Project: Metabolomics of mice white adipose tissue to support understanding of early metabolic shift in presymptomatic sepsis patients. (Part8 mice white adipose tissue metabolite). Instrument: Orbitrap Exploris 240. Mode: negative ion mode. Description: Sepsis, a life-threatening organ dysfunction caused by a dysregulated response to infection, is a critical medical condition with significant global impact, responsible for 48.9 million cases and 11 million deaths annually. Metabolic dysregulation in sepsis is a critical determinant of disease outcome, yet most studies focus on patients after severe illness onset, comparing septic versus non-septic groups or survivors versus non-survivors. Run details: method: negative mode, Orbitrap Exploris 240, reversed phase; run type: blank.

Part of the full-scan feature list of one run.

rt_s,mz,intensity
57,228.897,2.8e4
58,208.934,3.0e4
60,150.983,8.1e4
60,246.965,7.4e4
60,208.977,3.6e4
60,274.960,2.6e4
60,173.926,9.7e4
60,248.904,8.9e4
60,210.950,6.3e4
60,228.960,6.2e4
60,85.947,6.0e4
60,210.880,5.6e4
60,240.872,4.8e4
60,117.936,4.4e4
60,319.889,3.6e4
60,130.936,3.2e4
60,181.907,2.8e4
60,342.825,2.7e4
61,365.884,8.9e4
61,220.909,8.0e4
61,421.841,6.1e4
61,580.803,6.0e4
61,332.796,5.3e4
61,328.894,5.3e4
61,195.907,4.9e4
61,149.937,4.5e4
61,158.978,4.5e4
61,437.814,4.2e4
61,288.936,4.1e4
61,551.800,3.4e4
61,291.883,3.4e4
61,502.860,3.4e4
61,324.882,3.0e4
61,147.921,3.0e4
61,334.793,2.9e4
61,567.773,2.7e4
61,454.839,2.7e4
62,172.830,8.1e4
62,136.872,7.1e4
62,310.857,6.5e4
